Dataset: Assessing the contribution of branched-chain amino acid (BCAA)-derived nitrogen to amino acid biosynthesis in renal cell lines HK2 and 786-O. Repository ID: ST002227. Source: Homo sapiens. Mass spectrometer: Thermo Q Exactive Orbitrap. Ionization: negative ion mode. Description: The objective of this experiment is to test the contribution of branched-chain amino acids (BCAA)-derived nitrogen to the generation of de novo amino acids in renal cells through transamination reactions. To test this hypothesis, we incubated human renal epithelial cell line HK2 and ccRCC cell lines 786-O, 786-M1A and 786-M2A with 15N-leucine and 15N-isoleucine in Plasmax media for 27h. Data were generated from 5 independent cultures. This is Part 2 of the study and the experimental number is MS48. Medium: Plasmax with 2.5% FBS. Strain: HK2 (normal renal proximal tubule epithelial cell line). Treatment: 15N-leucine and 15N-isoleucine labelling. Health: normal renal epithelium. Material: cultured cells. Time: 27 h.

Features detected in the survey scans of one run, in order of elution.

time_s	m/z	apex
355	124.117	5.0e4
356	138.019	6.8e5
356	80.916	4.3e5
356	125.899	2.4e5
356	198.892	6.4e4
358	121.029	7.5e5
358	84.009	3.4e5
358	76.970	2.0e5
358	135.081	1.5e5
358	365.887	8.9e4
358	238.884	5.4e4
359	94.925	5.6e5
359	170.833	4.2e5
359	232.984	1.2e5
359	195.810	1.2e5
359	230.986	1.2e5
359	174.828	1.0e5
359	199.804	7.6e4
360	173.828	5.1e5
360	135.894	3.1e5
360	168.835	3.0e5
360	154.036	2.1e5
360	172.829	2.1e5
360	151.060	1.9e5
360	346.878	1.8e5
360	175.825	5.0e4
361	250.834	5.3e4
361	219.209	5.0e4
363	130.957	5.2e5
363	411.088	7.6e4
363	208.943	6.4e4
364	121.029	6.9e5
364	254.038	1.0e5
364	172.842	8.9e4
364	174.839	8.3e4
364	419.175	5.9e4
365	103.999	4.8e5
365	115.053	3.1e5
365	147.029	7.4e4
365	201.076	5.5e4
366	140.071	1.1e5
366	153.868	7.5e4
368	255.034	4.1e5
368	118.951	9.9e4
368	206.066	5.8e4
368	114.051	4.9e4
369	135.894	4.6e5
369	115.059	4.4e5
369	96.966	6.9e4
369	76.959	6.8e4
370	256.058	4.6e5
370	417.179	1.4e5
370	189.076	1.1e5
370	219.163	7.2e4
370	138.889	5.4e4
371	333.011	1.9e5
371	294.178	1.3e5
371	208.923	9.8e4
371	146.045	7.9e4
373	155.865	6.5e4
373	208.028	5.3e4
374	161.045	8.9e4
374	339.872	5.4e4
375	130.957	6.4e5
375	138.860	3.7e5
375	132.954	2.8e5
375	126.905	6.4e4
376	141.923	2.9e5
376	132.900	2.2e5
376	212.023	1.9e5
376	184.061	5.3e4
376	261.054	5.2e4
376	418.182	5.0e4
378	115.053	7.5e5
378	137.891	1.7e5
378	223.108	5.6e4
378	216.087	4.9e4
379	154.036	1.9e5
379	331.983	7.7e4
379	219.163	5.8e4
379	341.869	5.2e4
380	160.841	1.2e5
380	244.118	9.1e4
380	114.059	7.2e4
380	125.900	6.8e4
380	421.929	5.3e4
380	224.069	5.0e4
381	135.894	4.6e5
381	152.871	3.3e5
381	242.103	1.6e5
381	330.753	1.3e5
381	382.720	9.0e4
381	114.052	8.0e4
381	226.108	7.9e4
381	114.043	5.1e4
383	103.999	4.8e5
383	111.020	1.9e5
383	98.975	9.6e4
383	265.147	9.3e4
383	233.102	7.8e4
383	96.980	7.0e4
383	204.087	6.8e4
383	145.028	5.1e4
384	270.797	5.4e5
384	386.714	1.9e5
384	191.019	7.7e4
384	316.139	6.6e4
385	96.922	3.2e5
385	154.868	2.5e5
385	442.676	1.3e5
385	96.960	8.9e4
385	390.708	5.3e4
385	172.014	5.3e4
386	293.175	6.2e5
386	329.151	5.0e5
386	187.097	5.9e4
388	188.092	7.3e5
388	177.033	1.9e5
388	444.673	1.7e5
388	324.761	1.4e5
388	162.040	1.1e5
388	236.104	6.3e4
388	347.137	5.7e4
388	479.887	5.4e4
388	330.164	5.1e4
389	268.900	5.1e5
389	238.127	5.0e5
389	111.020	2.4e5
389	328.167	1.8e5
389	174.954	1.4e5
389	156.066	9.9e4
389	288.055	9.9e4
389	620.545	9.7e4
389	174.828	8.3e4
389	208.947	6.9e4
389	215.092	6.3e4
389	307.165	5.1e4
390	326.759	3.2e5
390	270.897	2.9e5
390	197.807	2.1e5
390	208.923	1.9e5
390	384.717	1.8e5
390	446.670	1.3e5
390	397.197	6.0e4
390	363.970	5.7e4
390	163.024	5.2e4
391	287.910	8.8e5
391	91.022	8.4e5
391	87.045	7.4e5
391	266.803	4.1e5
391	328.756	2.7e5
391	502.631	1.6e5
391	500.634	1.4e5
391	506.624	8.2e4
391	564.583	8.0e4
391	448.666	6.9e4
391	576.563	6.7e4
391	440.678	6.2e4
391	618.547	6.2e4
391	342.732	5.9e4
393	215.041	5.1e5
393	390.885	3.9e5
393	150.032	2.3e5
393	290.905	2.2e5
393	560.589	1.5e5
393	388.711	1.2e5
393	316.901	1.1e5
393	558.592	1.1e5
393	389.888	9.9e4
393	152.029	6.2e4
393	322.214	5.3e4
393	135.944	5.0e4
393	344.729	4.9e4
394	268.800	7.8e5
394	364.888	6.3e5
394	154.947	4.4e5
394	335.901	3.6e5
394	380.904	3.1e5
394	414.875	3.0e5
394	396.864	2.9e5
394	183.015	2.8e5
394	140.010	2.7e5
394	310.901	2.3e5
394	272.794	2.1e5
394	251.018	1.7e5
394	562.586	1.6e5
394	504.628	1.3e5
394	316.980	9.6e4
394	269.900	9.0e4
394	484.878	8.9e4
394	358.911	8.6e4
394	483.881	5.9e4
395	169.097	6.7e5
395	128.892	5.7e5
395	144.869	3.7e5
395	152.883	3.7e5
395	440.871	3.3e5
395	234.921	2.3e5
395	173.957	1.9e5
395	208.845	1.5e5
